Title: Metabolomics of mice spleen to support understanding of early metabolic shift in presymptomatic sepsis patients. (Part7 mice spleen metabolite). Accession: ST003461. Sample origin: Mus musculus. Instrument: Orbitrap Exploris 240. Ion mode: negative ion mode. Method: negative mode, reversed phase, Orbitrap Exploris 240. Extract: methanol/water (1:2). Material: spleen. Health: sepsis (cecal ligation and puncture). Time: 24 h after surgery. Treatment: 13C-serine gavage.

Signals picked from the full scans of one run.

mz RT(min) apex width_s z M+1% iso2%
444.930 4.70 1.1e5 3 - - -
301.152 4.70 7.9e4 4 - - -
102.949 4.71 3.6e5 18 - - -
419.990 4.71 3.1e5 3 - - -
528.352 4.71 1.6e5 3 - - -
454.959 4.71 1.1e5 3 - - -
247.962 4.71 1.0e5 4 - - -
237.934 4.71 7.4e4 3 - - -
161.045 4.72 2.8e5 3 - - -
213.124 4.72 2.2e5 3 - - -
304.151 4.72 1.7e5 3 - - -
816.436 4.72 1.7e5 3 2 100 -
850.947 4.72 1.6e5 3 2 81 -
403.105 4.72 1.4e5 3 - - -
357.225 4.72 1.1e5 3 - - -
393.076 4.72 8.5e4 3 - - -
201.088 4.73 5.6e5 3 1 9 -
435.221 4.73 3.2e5 3 - - -
261.109 4.73 1.5e5 3 - - -
666.230 4.73 1.2e5 2 - - -
217.083 4.73 9.9e4 3 - - -
331.162 4.73 6.9e4 3 - - -
315.081 4.73 6.5e4 3 - - -
345.128 4.74 3.9e5 3 - - -
437.089 4.74 2.8e5 3 1 24 -
235.120 4.74 2.7e5 3 - - -
381.139 4.74 2.7e5 2 - - -
418.231 4.74 2.6e5 3 - - -
372.225 4.74 2.4e5 3 - - -
267.146 4.74 2.2e5 2 - - -
303.123 4.74 2.0e5 3 - - -
340.199 4.74 1.9e5 3 1 13 -
257.131 4.74 1.5e5 3 - - -
348.008 4.74 1.4e5 3 - - -
316.151 4.74 1.4e5 4 - - -
427.060 4.74 1.4e5 4 1 17 37
337.980 4.74 1.1e5 3 - - -
363.084 4.74 9.9e4 3 - - -
232.132 4.74 9.6e4 2 - - -
323.028 4.74 9.5e4 3 - - -
577.221 4.74 9.2e4 2 - - -
299.123 4.74 8.6e4 3 - - -
169.098 4.74 8.5e4 2 - - -
314.058 4.74 6.7e4 3 - - -
102.949 4.75 3.4e5 3 - - -
331.060 4.75 3.4e5 3 1 14 42
321.031 4.75 2.6e5 3 - - -
330.052 4.75 2.2e5 3 - - -
392.091 4.75 1.6e5 3 - - -
320.023 4.75 1.3e5 3 - - -
347.104 4.75 1.3e5 3 - - -
374.062 4.75 8.5e4 3 - - -
476.990 4.75 7.8e4 3 - - -
434.016 4.75 6.7e4 3 - - -
603.338 4.77 2.6e5 3 1 33 -
346.056 4.77 6.8e4 3 - - -
125.873 4.78 3.2e5 11 - - -
217.866 4.78 2.3e5 10 - - -
137.899 4.78 2.0e5 15 - - -
229.874 4.78 1.8e5 15 - - -
197.902 4.78 1.5e5 13 - - -
485.237 4.78 1.3e5 3 1 17 -
339.838 4.78 7.5e4 15 - - -
123.902 4.78 7.4e4 7 - - -
301.131 4.79 4.1e5 3 1 29 -
251.053 4.79 2.5e5 4 - - -
339.941 4.79 1.8e5 4 - - -
375.918 4.79 1.6e5 4 - - -
349.970 4.79 1.3e5 4 - - -
377.915 4.79 1.1e5 3 - - -
511.793 4.79 8.1e4 14 - - -
207.837 4.79 8.0e4 7 - - -
338.859 4.79 7.3e4 16 - - -
179.936 4.79 7.2e4 20 - - -
494.790 4.79 6.5e4 7 - - -
102.949 4.80 3.4e5 3 - - -
274.141 4.80 1.8e5 4 - - -
318.167 4.80 1.8e5 3 - - -
349.868 4.80 8.7e4 25 - - -
136.863 4.80 8.2e4 17 - - -
240.099 4.81 1.7e5 2 - - -
346.162 4.81 1.6e5 3 - - -
587.244 4.81 1.1e5 2 1 29 -
286.105 4.81 9.5e4 2 - - -
374.993 4.81 8.5e4 3 - - -
385.021 4.81 8.4e4 2 - - -
134.988 4.81 6.8e4 21 - - -
244.130 4.82 3.1e5 4 1 10 -
134.865 4.82 2.0e5 16 - - -
126.881 4.82 2.0e5 19 - - -
288.120 4.82 1.8e5 3 - - -
831.423 4.82 1.4e5 3 - - -
128.878 4.82 1.3e5 18 - - -
286.189 4.82 1.2e5 3 - - -
373.209 4.82 1.2e5 3 - - -
345.178 4.82 8.0e4 3 - - -
886.465 4.83 4.5e5 3 2 95 -
215.869 4.83 3.7e5 10 - - -
132.868 4.83 2.7e5 17 - - -
180.900 4.83 1.9e5 22 - - -
127.870 4.83 1.9e5 10 - - -
170.871 4.83 1.8e5 15 - - -
164.836 4.83 1.2e5 19 - - -
219.845 4.83 1.2e5 10 - - -
402.236 4.83 1.1e5 3 - - -
307.856 4.83 1.0e5 23 - - -
157.872 4.83 9.8e4 16 - - -
187.861 4.83 8.6e4 15 - - -
238.858 4.83 8.0e4 11 - - -
211.918 4.83 7.7e4 15 - - -
221.843 4.83 7.6e4 10 - - -
248.887 4.83 7.3e4 13 - - -
189.858 4.83 6.8e4 11 - - -
382.173 4.84 3.9e5 3 1 16 -
205.840 4.84 9.3e4 10 - - -
199.899 4.84 6.6e4 11 - - -
357.251 4.86 1.6e5 3 - - -
199.072 4.86 1.3e5 3 - - -
628.270 4.86 1.2e5 3 - - -
414.247 4.86 1.1e5 3 - - -
408.026 4.86 7.9e4 2 - - -
330.016 4.86 7.4e4 3 - - -
599.390 4.86 7.2e4 3 - - -
258.146 4.87 2.6e5 3 - - -
515.146 4.87 1.5e5 3 - - -
561.152 4.87 1.3e5 3 - - -
372.139 4.87 7.3e4 3 - - -
343.199 4.88 3.7e5 3 1 13 -
418.144 4.88 1.8e5 3 - - -
393.040 4.88 1.5e5 3 - - -
438.211 4.88 1.3e5 4 - - -
888.444 4.88 1.2e5 3 1 45 -
429.016 4.88 9.1e4 3 - - -
403.069 4.88 7.5e4 3 - - -
457.191 4.88 6.8e4 3 - - -
601.248 4.89 2.7e5 3 1 31 -
136.910 4.89 2.3e5 21 - - -
315.168 4.89 1.1e5 3 - - -
667.354 4.89 1.0e5 3 - - -
845.392 4.89 6.8e4 3 1 49 -
102.949 4.90 3.4e5 8 - - -
302.172 4.90 2.7e5 3 - - -
329.183 4.90 1.8e5 3 - - -
183.848 4.90 1.0e5 16 - - -
172.868 4.90 1.0e5 15 - - -
637.343 4.91 5.5e5 3 1 34 -
357.226 4.91 1.8e5 3 1 17 -
766.401 4.91 1.6e5 3 1 48 12
695.349 4.91 1.6e5 3 - - -
315.204 4.92 3.0e5 3 - - -
358.047 4.92 3.0e5 3 1 39 -
348.018 4.92 2.3e5 3 - - -
288.157 4.92 1.5e5 3 - - -
823.444 4.92 1.4e5 3 2 96 -
800.441 4.92 1.3e5 3 2 92 -
383.995 4.92 8.4e4 3 - - -
274.141 4.92 7.8e4 3 - - -
387.224 4.92 7.1e4 5 - - -
273.073 4.93 5.1e5 3 - - -
361.961 4.93 3.1e5 3 1 10 38
466.279 4.93 2.6e5 3 - - -
265.041 4.93 2.6e5 3 - - -
487.234 4.93 2.5e5 3 2 62 -
290.063 4.93 1.5e5 3 - - -
568.139 4.93 1.3e5 3 - - -
815.429 4.93 1.2e5 3 2 93 -
351.932 4.93 1.2e5 3 - - -
353.929 4.93 6.9e4 3 - - -
494.310 4.93 6.6e4 3 - - -
694.315 4.94 5.0e5 3 1 39 -
396.026 4.94 4.6e5 3 1 16 -
357.251 4.94 3.2e5 3 1 18 -
385.998 4.94 3.0e5 2 1 16 -
516.268 4.94 2.0e5 3 - - -
375.969 4.94 1.9e5 3 - - -
523.250 4.94 1.6e5 3 - - -
455.263 4.94 1.5e5 3 - - -
445.234 4.94 1.5e5 3 - - -
409.257 4.94 1.4e5 3 - - -
301.152 4.94 1.4e5 3 - - -
365.097 4.94 9.8e4 3 - - -
639.305 4.94 9.5e4 3 - - -
351.029 4.94 9.2e4 3 - - -
472.253 4.94 8.6e4 3 - - -
396.189 4.94 8.1e4 3 - - -
69.593 4.94 7.7e4 3 - - -
359.157 4.96 8.8e4 3 - - -
387.189 4.96 6.7e4 3 - - -
420.225 4.97 4.8e5 3 1 19 -
336.859 4.97 2.4e5 23 - - -
138.907 4.97 8.6e4 21 - - -
326.830 4.97 8.4e4 17 - - -
258.916 4.97 7.2e4 3 - - -
695.422 4.98 3.8e5 3 2 76 -
723.932 4.98 3.3e5 3 2 76 -
766.386 4.98 2.2e5 3 1 40 -
718.424 4.98 2.0e5 3 2 74 -
366.215 4.98 1.1e5 3 - - -
358.173 4.98 1.1e5 3 - - -
382.011 4.99 5.3e5 3 1 17 -
